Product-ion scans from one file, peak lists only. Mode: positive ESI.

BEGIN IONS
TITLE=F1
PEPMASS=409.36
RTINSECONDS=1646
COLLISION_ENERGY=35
294.23 100
351.93 57
392.19 28
344.86 23
391.43 21
345.92 18
400.97 10
364.25 10
281.06 9
299.28 9
341.09 9
400.24 9
335.10 9
276.06 8
394.23 7
208.01 7
352.87 7
351.14 7
349.87 7
147.02 7
281.94 7
363.26 7
390.61 6
346.99 6
243.00 6
369.46 6
348.63 5
259.05 5
END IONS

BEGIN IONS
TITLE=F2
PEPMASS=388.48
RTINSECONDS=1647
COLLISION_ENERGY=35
329.06 100
371.16 85
314.96 78
380.03 45
370.17 44
257.92 42
260.91 37
360.88 36
332.19 33
277.86 28
344.86 25
324.28 24
259.79 23
342.88 23
330.91 23
295.81 21
344.08 21
259.06 21
345.58 21
314.24 21
329.99 19
379.03 19
316.35 18
307.04 18
373.43 17
327.93 17
257.13 17
359.87 17
END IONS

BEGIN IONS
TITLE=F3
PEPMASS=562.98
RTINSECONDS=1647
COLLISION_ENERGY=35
553.85 100
554.59 71
501.62 59
545.22 25
452.82 18
395.39 10
317.29 7
545.92 6
434.99 5
489.08 5
490.08 5
493.06 4
544.37 4
448.99 3
470.85 3
428.28 3
498.60 2
413.33 2
480.94 2
END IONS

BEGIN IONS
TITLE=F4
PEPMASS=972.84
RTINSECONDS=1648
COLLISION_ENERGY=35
954.36 100
907.59 63
705.50 44
801.44 29
963.14 29
851.22 28
802.07 19
908.64 16
955.21 13
706.52 11
758.10 9
489.44 6
792.68 6
802.76 5
842.23 5
897.46 4
714.58 4
741.47 4
852.26 4
390.39 4
889.68 4
695.41 3
903.48 3
636.47 3
275.34 3
498.27 3
759.32 3
567.29 3
END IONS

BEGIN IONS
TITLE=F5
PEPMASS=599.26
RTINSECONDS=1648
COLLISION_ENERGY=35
590.17 100
530.55 75
521.64 25
275.16 21
421.35 19
485.94 10
581.50 10
580.89 8
394.16 7
507.44 7
477.00 7
430.33 7
582.30 6
293.08 6
412.44 5
471.09 4
493.39 4
591.09 4
468.63 3
533.53 3
387.15 3
587.05 3
462.08 2
395.20 2
276.21 2
532.42 2
542.20 2
534.69 2
END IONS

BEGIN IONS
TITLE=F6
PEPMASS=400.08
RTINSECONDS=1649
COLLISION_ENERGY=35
214.97 100
325.90 81
272.10 48
232.69 37
385.01 33
391.51 28
381.56 23
389.92 21
289.83 21
400.12 19
344.98 17
373.04 16
249.91 16
335.46 15
343.85 15
355.02 14
336.36 13
270.80 13
340.11 13
382.27 13
331.97 12
288.69 12
256.94 12
339.04 11
362.63 11
383.26 11
390.84 11
337.39 9
END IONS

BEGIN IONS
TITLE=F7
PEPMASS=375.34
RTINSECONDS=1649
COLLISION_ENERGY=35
310.96 100
307.00 96
223.96 23
331.10 20
269.82 20
241.83 19
300.97 17
249.04 15
328.85 13
225.99 12
330.27 12
366.29 11
282.94 11
240.04 9
244.01 9
357.01 9
246.85 8
245.03 8
346.78 8
243.23 7
315.09 7
238.02 6
360.40 6
264.80 6
317.08 6
283.91 5
367.19 5
348.72 5
END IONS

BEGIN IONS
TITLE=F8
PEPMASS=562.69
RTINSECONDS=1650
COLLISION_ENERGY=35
553.81 100
501.67 28
554.56 27
544.85 18
545.48 6
452.91 6
395.35 4
489.52 4
317.25 2
498.72 2
413.17 2
435.12 2
449.21 2
END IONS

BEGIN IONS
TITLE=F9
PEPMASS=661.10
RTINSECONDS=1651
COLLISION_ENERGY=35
649.26 100
643.38 18
533.12 13
651.59 8
532.16 6
571.46 6
275.20 5
510.87 4
528.65 4
642.58 4
570.81 4
597.06 3
652.65 3
601.53 3
538.08 3
618.23 3
580.48 3
505.25 2
529.37 2
649.99 2
645.29 2
END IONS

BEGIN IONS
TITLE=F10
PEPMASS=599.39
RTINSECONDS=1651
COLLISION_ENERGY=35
590.17 100
530.65 75
521.55 24
275.17 21
421.47 20
581.29 12
485.96 10
477.10 10
582.08 9
430.30 7
507.54 7
394.35 5
293.22 5
493.35 4
513.18 3
542.59 3
395.33 3
587.49 3
412.10 3
465.35 2
386.93 2
471.04 2
276.14 2
431.41 2
END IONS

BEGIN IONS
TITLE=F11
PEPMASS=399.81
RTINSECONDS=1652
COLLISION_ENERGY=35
214.88 100
325.91 86
335.06 71
272.00 60
232.68 43
381.14 41
382.24 36
343.03 29
396.98 29
324.99 26
271.24 23
330.98 22
336.00 22
337.04 20
249.92 18
399.81 17
390.57 16
285.52 15
282.03 15
327.16 15
345.05 14
289.87 14
356.37 14
332.21 13
354.99 13
388.27 12
379.16 12
384.43 12
END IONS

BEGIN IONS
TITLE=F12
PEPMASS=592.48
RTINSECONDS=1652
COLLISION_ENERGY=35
574.40 100
408.24 56
583.50 49
428.18 22
321.21 21
582.87 20
355.26 20
410.20 16
446.27 13
234.01 13
521.43 11
390.21 11
373.25 9
341.20 8
393.29 7
372.25 6
315.07 6
411.30 6
520.17 6
392.13 6
268.06 5
575.20 5
303.11 5
272.14 5
216.19 5
418.33 5
354.26 5
464.18 5
END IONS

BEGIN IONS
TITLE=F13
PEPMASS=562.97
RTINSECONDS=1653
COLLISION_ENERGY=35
553.81 100
501.74 72
554.56 67
545.66 19
452.83 15
395.46 13
544.90 13
317.23 8
492.69 5
434.99 5
498.33 4
480.68 4
428.33 4
499.12 3
489.96 3
490.68 3
489.25 3
470.80 3
471.42 2
445.36 2
END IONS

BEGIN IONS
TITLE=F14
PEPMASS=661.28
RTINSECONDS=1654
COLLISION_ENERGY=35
649.30 100
643.32 16
533.08 10
571.37 7
275.25 5
651.65 5
529.02 4
652.73 4
510.94 2
586.81 2
580.38 2
645.34 2
END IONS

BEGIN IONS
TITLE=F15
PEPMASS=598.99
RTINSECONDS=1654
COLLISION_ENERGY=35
589.96 100
530.53 67
521.43 25
275.24 21
421.46 19
581.83 14
580.79 12
476.97 10
430.22 8
394.27 6
485.66 6
507.38 6
293.19 5
412.15 4
469.17 4
532.49 3
534.62 3
491.98 3
471.20 3
470.40 3
524.58 2
587.26 2
387.07 2
467.63 2
493.16 2
512.51 2
535.38 2
258.15 2
END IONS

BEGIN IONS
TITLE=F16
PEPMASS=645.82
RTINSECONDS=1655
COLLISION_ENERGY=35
627.37 100
637.04 35
628.48 34
636.34 30
581.65 25
489.27 25
572.71 20
585.48 18
517.11 16
518.01 14
577.80 12
584.75 7
630.67 7
586.49 6
601.23 6
568.74 6
535.59 5
570.89 5
567.68 5
571.77 5
553.16 4
603.48 4
633.65 4
554.84 4
490.43 4
471.32 4
602.27 4
496.24 4
END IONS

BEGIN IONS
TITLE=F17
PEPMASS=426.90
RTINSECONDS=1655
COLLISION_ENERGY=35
240.86 100
345.03 75
215.02 51
409.17 32
408.32 31
299.13 20
382.26 19
297.94 18
258.91 17
296.91 16
417.96 16
358.96 15
307.11 13
370.30 13
318.17 12
410.03 12
366.00 11
314.38 11
232.58 11
383.34 11
399.23 11
362.85 11
415.05 10
400.72 10
316.97 10
406.05 9
427.04 9
358.10 9
END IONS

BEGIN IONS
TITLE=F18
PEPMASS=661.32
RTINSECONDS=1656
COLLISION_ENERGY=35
649.44 100
533.18 44
571.31 36
643.08 22
651.73 22
510.95 17
643.72 16
653.03 7
586.83 6
596.59 6
645.61 6
465.02 5
650.65 5
275.29 5
597.35 4
512.03 4
603.78 4
583.46 4
528.67 4
601.73 4
616.31 4
531.04 4
619.13 4
604.47 4
477.68 3
505.28 3
641.14 3
568.59 3
END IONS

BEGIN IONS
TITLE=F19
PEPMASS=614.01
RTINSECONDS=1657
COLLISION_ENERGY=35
604.42 100
486.32 90
605.14 77
596.24 66
485.58 62
595.29 21
597.24 16
505.06 16
437.06 15
545.14 13
549.36 10
540.96 9
601.68 9
543.38 8
438.16 8
539.64 8
436.04 7
468.28 7
499.63 6
535.50 6
358.08 5
550.07 5
500.92 5
545.89 5
551.98 5
464.12 5
606.09 5
521.51 4
END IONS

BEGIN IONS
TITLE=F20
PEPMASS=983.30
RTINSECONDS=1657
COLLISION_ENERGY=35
965.27 100
918.91 17
910.19 16
907.56 14
705.52 11
919.65 8
908.66 4
900.91 4
812.64 3
687.52 3
862.20 2
889.56 2
901.56 2
974.12 2
706.65 2
END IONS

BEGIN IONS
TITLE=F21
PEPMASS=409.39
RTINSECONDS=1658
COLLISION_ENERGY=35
294.20 100
351.79 97
392.26 34
345.89 27
400.68 27
391.22 26
335.20 19
341.15 17
394.55 13
347.01 12
399.85 12
344.95 11
370.86 11
349.09 11
224.99 10
276.46 9
336.23 9
277.93 9
295.16 8
339.14 8
350.17 8
207.87 8
259.87 8
299.88 8
393.12 8
299.23 8
364.14 8
281.25 7
END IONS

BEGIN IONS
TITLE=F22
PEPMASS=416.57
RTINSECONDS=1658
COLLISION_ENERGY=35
175.02 100
216.17 50
202.16 46
399.30 45
398.28 26
254.24 22
406.85 22
360.94 17
371.46 12
363.44 12
345.36 11
416.96 11
348.96 10
388.86 10
387.90 10
359.98 9
250.27 9
374.84 9
372.30 9
347.13 8
288.67 8
347.94 8
204.84 8
340.48 8
356.21 8
346.02 8
214.84 7
306.90 7
END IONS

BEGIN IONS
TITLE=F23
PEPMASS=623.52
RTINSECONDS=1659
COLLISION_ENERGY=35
606.47 100
605.40 52
344.26 25
431.21 15
332.23 11
403.21 11
263.10 10
326.28 8
350.11 8
235.22 6
274.24 6
343.53 5
420.43 4
321.09 4
563.26 4
257.10 4
361.43 4
494.99 3
613.86 3
558.43 3
175.12 3
449.24 3
553.43 3
561.45 3
507.49 2
557.40 2
421.36 2
END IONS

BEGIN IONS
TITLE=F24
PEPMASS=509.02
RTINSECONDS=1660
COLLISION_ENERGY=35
500.07 100
434.94 27
444.96 26
491.14 6
380.95 4
359.07 4
344.94 3
500.88 3
435.77 2
END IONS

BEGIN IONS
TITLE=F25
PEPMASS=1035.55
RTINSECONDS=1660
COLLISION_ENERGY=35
1017.16 100
961.86 71
953.36 29
906.81 25
1020.03 19
962.49 14
1018.39 12
971.52 12
952.47 10
943.60 8
778.88 8
1020.96 7
947.40 7
944.38 6
1025.92 6
970.17 5
963.29 4
907.79 4
921.66 4
968.61 3
823.72 3
779.56 3
972.34 3
854.20 3
990.37 3
895.29 3
965.70 3
726.61 2
END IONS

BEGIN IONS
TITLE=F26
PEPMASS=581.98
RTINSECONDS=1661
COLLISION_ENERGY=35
572.78 100
564.17 15
517.43 10
563.32 9
508.29 7
508.98 5
518.05 4
499.53 2
569.87 2
END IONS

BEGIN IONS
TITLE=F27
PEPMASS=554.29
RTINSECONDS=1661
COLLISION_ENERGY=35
544.91 100
413.49 36
545.63 16
404.46 15
489.79 12
471.45 10
535.91 8
449.02 7
355.26 7
340.39 6
227.11 6
536.55 4
490.62 4
325.24 4
493.37 3
439.80 3
426.44 3
480.67 2
425.69 2
END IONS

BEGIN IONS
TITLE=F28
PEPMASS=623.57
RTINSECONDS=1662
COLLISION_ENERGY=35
606.45 100
605.45 53
344.24 29
431.13 16
332.20 13
403.34 9
263.23 8
326.18 8
350.25 8
235.20 6
614.14 6
494.97 6
257.25 6
361.34 5
321.06 5
306.99 4
274.18 4
343.19 4
434.95 3
420.38 3
175.03 3
421.35 3
558.47 3
563.34 3
186.87 3
557.50 2
386.31 2
553.43 2
END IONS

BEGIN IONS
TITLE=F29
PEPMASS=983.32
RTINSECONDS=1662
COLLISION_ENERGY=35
965.21 100
919.24 24
910.16 19
907.66 12
705.45 10
862.19 3
974.20 3
706.59 3
908.56 3
812.36 3
889.58 3
803.49 2
END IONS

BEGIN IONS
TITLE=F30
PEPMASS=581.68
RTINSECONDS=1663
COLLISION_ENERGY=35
572.30 100
573.19 59
563.59 38
508.40 25
517.08 17
564.37 14
453.25 10
518.10 6
521.29 6
499.24 5
569.32 5
509.21 4
539.56 4
507.03 4
537.68 4
524.44 4
491.15 4
536.66 4
488.95 4
497.30 3
470.86 3
307.09 3
431.20 3
435.21 3
454.35 3
538.46 3
541.23 2
555.73 2
END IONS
